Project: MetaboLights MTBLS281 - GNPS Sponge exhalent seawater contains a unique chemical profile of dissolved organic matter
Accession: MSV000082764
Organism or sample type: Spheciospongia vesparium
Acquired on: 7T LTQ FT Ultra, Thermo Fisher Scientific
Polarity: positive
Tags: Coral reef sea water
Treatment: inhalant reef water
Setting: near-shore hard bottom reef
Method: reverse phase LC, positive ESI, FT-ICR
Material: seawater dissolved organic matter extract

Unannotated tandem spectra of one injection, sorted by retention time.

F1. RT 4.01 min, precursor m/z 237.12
163.985  111
175.144  70
191.159  80
192.040  42
193.136  87
209.148  65
219.075  1000
220.021  133

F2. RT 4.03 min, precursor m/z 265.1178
219.070  67
221.054  112
247.074  1000
248.007  104

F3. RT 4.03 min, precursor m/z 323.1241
261.135  62
263.138  44
277.049  154
278.125  53
279.162  120
287.200  57
295.161  53
304.262  78
305.062  1000
306.063  203

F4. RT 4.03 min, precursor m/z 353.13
291.093  69
292.100  61
306.072  51
307.048  131
308.091  59
309.107  94
317.078  97
334.114  173
335.054  1000
336.098  168

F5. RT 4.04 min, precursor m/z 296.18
144.178  42
234.143  53
235.135  49
236.170  94
237.073  45
250.138  148
251.073  70
252.075  91
260.130  105
268.027  43
277.208  42
278.049  1000
279.055  185

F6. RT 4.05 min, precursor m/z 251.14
178.027  102
189.088  58
191.050  62
204.974  134
206.069  61
207.014  172
215.149  69
223.092  83
232.117  97
233.031  1000
234.066  120

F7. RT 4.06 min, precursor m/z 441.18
394.993  90
396.218  60
397.149  102
405.046  121
406.065  45
422.277  163
423.102  1000
424.184  181

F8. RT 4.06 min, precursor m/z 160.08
60.052  61
76.028  110
84.989  64
87.935  73
100.130  93
110.849  47
114.150  125
115.006  53
117.967  454
132.039  169
141.960  1000
143.119  118
145.097  41

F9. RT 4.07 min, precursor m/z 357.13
295.133  55
296.118  60
311.034  109
312.075  70
313.085  96
320.128  50
321.104  132
338.084  269
339.007  1000
340.035  303

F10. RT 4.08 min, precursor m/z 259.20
111.923  1000
171.220  49
172.108  48
189.086  77
200.077  137
213.000  109
214.000  58
215.118  65
222.998  42
226.895  41
231.075  48
241.119  604
242.022  188
259.200  82

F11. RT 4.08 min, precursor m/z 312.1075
238.152  41
248.156  61
250.092  59
252.185  71
266.043  152
267.015  44
268.081  94
276.074  109
294.060  1000
295.032  126

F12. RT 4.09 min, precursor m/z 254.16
194.137  63
208.041  172
209.072  975
210.209  81
218.055  81
226.034  71
235.231  98
236.067  1000
237.053  115

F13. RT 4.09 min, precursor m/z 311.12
249.081  67
250.986  53
265.031  113
266.102  43
267.102  141
275.099  109
293.079  1000
294.015  189

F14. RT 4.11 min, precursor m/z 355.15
281.043  44
293.074  62
309.045  100
310.184  53
311.141  56
319.120  104
336.182  156
337.016  1000
338.040  175

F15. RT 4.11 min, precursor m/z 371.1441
307.098  41
309.250  47
311.157  40
324.170  41
325.004  127
326.126  66
327.064  87
334.223  58
335.079  129
352.249  340
353.072  1000
354.013  160

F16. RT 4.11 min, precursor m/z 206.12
138.139  55
146.146  77
150.152  75
160.078  278
161.079  46
162.078  121
164.044  144
170.189  46
178.123  297
188.091  1000
188.995  257
191.125  96

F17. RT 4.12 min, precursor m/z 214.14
136.007  159
139.955  46
154.084  195
157.948  106
168.103  217
172.024  41
178.175  106
186.128  60
196.097  1000
197.007  91

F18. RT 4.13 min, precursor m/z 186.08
97.904  60
111.995  52
125.992  257
138.057  66
140.021  143
142.095  57
144.024  143
154.093  40
158.091  70
167.992  1000
169.048  47

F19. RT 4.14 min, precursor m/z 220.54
89.978  144
135.064  65
160.036  86
160.953  130
162.058  73
174.001  238
174.976  512
176.157  133
177.038  312
178.031  169
178.995  142
183.915  177
188.055  82
192.051  124
193.169  101
202.003  1000
203.008  725
204.037  105

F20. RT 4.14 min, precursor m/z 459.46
396.154  58
399.118  52
400.249  43
405.055  46
413.109  97
413.967  76
415.222  132
416.192  106
423.034  166
424.020  77
441.070  1000
442.110  535
443.032  71

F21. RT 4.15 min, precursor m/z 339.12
277.049  47
278.086  42
279.163  43
293.044  111
294.118  50
295.164  96
303.181  93
311.097  42
320.304  93
321.078  1000
322.096  133

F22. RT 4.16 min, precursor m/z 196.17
83.950  237
104.964  1000
118.922  86
136.011  64
150.031  138
153.987  120
160.982  210
164.122  48
168.102  70
178.028  855
178.981  79

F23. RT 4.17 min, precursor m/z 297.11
234.202  42
235.126  65
236.121  63
237.034  91
250.074  64
250.999  173
252.141  70
253.102  123
260.992  97
265.009  40
278.123  371
279.076  1000
280.024  168

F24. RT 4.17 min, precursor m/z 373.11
309.069  56
312.130  56
313.200  59
318.940  41
327.008  130
327.998  94
329.111  101
330.054  46
336.974  185
354.037  290
355.073  1000
356.057  311

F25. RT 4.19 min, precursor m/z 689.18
353.974  98
369.229  66
528.735  66
541.346  68
589.141  67
627.151  68
635.136  133
643.271  113
644.130  103
645.249  151
653.024  292
656.524  76
670.108  505
671.046  1000
671.795  121
672.298  90
679.036  62
679.893  158

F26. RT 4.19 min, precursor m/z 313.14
251.050  55
253.143  70
266.998  130
268.148  78
269.044  96
277.001  97
285.062  48
295.060  1000
296.043  138

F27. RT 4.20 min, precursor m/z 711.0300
310.143  113
460.976  132
559.332  103
589.013  124
592.028  138
593.398  96
604.959  109
656.059  171
664.155  185
665.122  164
666.196  342
667.053  137
674.157  226
675.052  221
692.248  1000
693.269  846
694.291  115
701.256  172

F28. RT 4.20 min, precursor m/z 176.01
114.986  43
125.878  44
129.958  419
132.844  63
134.049  203
144.065  189
147.026  61
148.004  234
157.100  98
158.085  1000
159.105  189
161.067  47
167.219  44

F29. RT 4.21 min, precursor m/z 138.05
81.881  122
84.011  43
95.027  75
95.919  1000
96.962  126
104.125  101
109.981  388
111.066  287
119.952  430
121.022  441
123.066  167

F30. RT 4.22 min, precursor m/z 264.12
178.085  42
188.142  62
202.066  47
204.000  91
218.101  209
220.078  365
228.076  89
236.060  50
246.045  1000
247.203  119
